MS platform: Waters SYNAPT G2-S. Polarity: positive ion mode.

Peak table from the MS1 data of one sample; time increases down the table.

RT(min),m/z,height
13.91,978.769,2.5e2
13.92,134.069,4.3e2
13.92,775.434,3.5e2
13.92,827.631,3.2e2
13.92,884.702,3.0e2
13.92,626.365,5.3e2
13.92,377.326,4.8e2
13.92,629.338,4.4e2
13.92,144.066,4.3e2
13.92,350.254,4.2e2
13.92,512.414,4.0e2
13.92,438.380,3.7e2
13.92,167.033,3.4e2
13.92,549.491,3.3e2
13.92,494.565,3.3e2
13.92,325.213,2.7e2
13.92,947.727,2.7e2
13.93,393.296,4.6e2
13.93,608.349,4.3e2
13.93,814.592,3.7e2
13.93,953.727,3.7e2
13.93,820.652,3.0e2
13.93,955.758,3.0e2
13.93,758.907,2.8e2
13.93,937.747,5.3e2
13.93,365.273,4.1e2
13.93,785.573,3.7e2
13.93,505.390,3.7e2
13.93,627.535,3.0e2
13.93,855.601,2.8e2
13.93,341.267,2.7e2
13.93,798.625,5.5e2
13.93,658.519,4.8e2
13.93,799.544,4.5e2
13.93,924.697,4.0e2
13.93,124.965,4.0e2
13.93,975.722,3.9e2
13.93,614.490,3.8e2
13.93,578.516,3.7e2
13.93,869.719,3.6e2
13.93,751.429,3.2e2
13.93,788.604,3.1e2
13.93,965.702,3.0e2
13.93,968.720,2.9e2
13.93,366.141,2.3e2
13.93,804.586,2.2e2
13.94,793.663,4.0e2
13.94,887.735,3.6e2
13.94,913.576,3.1e2
13.94,759.412,2.8e2
13.94,313.178,5.5e2
13.94,771.620,4.1e2
13.94,333.334,3.6e2
13.94,803.570,3.3e2
13.94,801.584,3.3e2
13.94,719.540,3.2e2
13.94,603.527,3.1e2
13.94,810.676,2.8e2
13.94,954.752,2.7e2
13.94,609.355,2.7e2
13.94,746.562,2.7e2
13.94,608.562,2.5e2
13.94,816.573,2.5e2
13.94,958.684,2.3e2
13.94,792.565,4.2e2
13.94,399.306,4.0e2
13.94,186.076,4.0e2
13.94,664.461,3.5e2
13.94,399.324,2.8e2
13.94,805.577,2.5e2
13.95,313.274,5.6e2
13.95,341.093,5.3e2
13.95,1158.806,4.1e2
13.95,817.568,3.6e2
13.95,399.250,3.1e2
13.95,933.711,3.1e2
13.95,907.698,3.0e2
13.95,747.554,2.5e2
13.96,813.598,4.5e2
13.96,926.704,4.2e2
13.96,955.715,4.0e2
13.96,497.394,2.6e2
13.97,118.042,4.3e2
13.97,304.300,3.5e2
13.97,950.736,3.1e2
13.97,455.340,3.1e2
13.97,407.338,2.9e2
13.97,465.379,2.8e2
13.97,571.461,2.5e2
13.97,642.511,2.4e2
13.97,611.349,2.4e2
13.97,236.167,2.3e2
13.98,768.661,4.4e2
13.98,632.628,4.3e2
13.98,601.518,3.5e2
13.98,327.234,3.0e2
13.98,631.555,2.9e2
13.98,923.682,2.9e2
13.98,523.476,2.7e2
13.98,762.598,2.5e2
13.99,747.923,5.6e2
13.99,947.795,3.6e2
13.99,885.725,3.6e2
13.99,393.301,3.4e2
13.99,140.002,3.4e2
13.99,887.574,3.1e2
13.99,957.683,3.1e2
13.99,804.607,2.8e2
13.99,926.722,2.7e2
13.99,329.317,2.5e2
13.99,552.508,2.4e2
13.99,355.282,5.3e2
13.99,945.736,5.0e2
13.99,737.939,5.0e2
13.99,969.734,4.1e2
13.99,901.694,3.1e2
13.99,809.592,3.0e2
13.99,775.572,2.4e2
13.99,439.343,2.4e2
14.02,945.784,5.5e2
14.02,599.503,4.3e2
14.02,887.736,3.5e2
14.02,942.728,3.2e2
14.02,930.707,3.1e2
14.02,762.586,2.4e2
14.02,953.740,5.3e2
14.02,138.055,4.9e2
14.02,912.743,4.9e2
14.02,421.354,3.1e2
14.02,527.434,2.9e2
14.02,788.583,2.7e2
14.02,823.643,2.5e2
14.02,785.591,2.4e2
14.02,812.612,2.4e2
14.03,663.464,4.5e2
14.03,744.433,4.1e2
14.03,586.592,4.0e2
14.03,716.552,2.7e2
14.03,657.579,4.8e2
14.03,788.610,4.3e2
14.03,627.535,4.3e2
14.03,971.675,3.5e2
14.03,813.615,3.4e2
14.03,604.544,3.1e2
14.03,761.432,2.7e2
14.03,1013.748,2.7e2
14.03,794.611,2.3e2
14.03,1132.791,5.5e2
14.03,762.415,5.3e2
14.03,784.583,4.4e2
14.03,867.632,4.3e2
14.03,626.367,4.3e2
14.03,549.411,3.0e2
14.03,591.503,2.7e2
14.03,770.599,2.7e2
14.03,187.126,2.3e2
14.04,702.536,4.6e2
14.04,738.439,4.3e2
14.04,747.920,3.1e2
14.04,913.567,2.8e2
14.04,279.230,5.2e2
14.04,951.728,3.7e2
14.04,881.683,3.1e2
14.04,769.904,3.1e2
14.04,419.316,3.0e2
14.04,717.528,2.6e2
14.04,1145.804,2.5e2
14.04,622.792,2.4e2
14.04,505.352,2.3e2
14.04,743.945,5.5e2
14.04,604.536,5.2e2
14.04,186.077,5.0e2
14.04,799.563,4.4e2
14.04,746.562,4.0e2
14.04,656.572,3.8e2
14.04,815.608,3.6e2
14.04,327.234,2.9e2
14.04,855.633,2.7e2
14.05,843.598,4.5e2
14.05,835.533,3.3e2
14.05,899.696,3.2e2
14.05,639.492,2.6e2
14.05,183.192,2.3e2
14.06,519.404,5.5e2
14.06,887.725,5.4e2
14.06,969.739,4.4e2
14.06,888.559,4.3e2
14.06,959.733,3.7e2
14.06,907.700,3.1e2
14.06,171.150,3.0e2
14.06,1171.778,2.9e2
14.06,1005.690,2.8e2
14.06,960.723,2.8e2
14.06,813.572,2.7e2
14.06,264.269,5.6e2
14.06,798.636,4.3e2
14.06,965.707,3.4e2
14.06,931.747,2.7e2
14.06,531.401,2.6e2
14.06,820.648,2.5e2
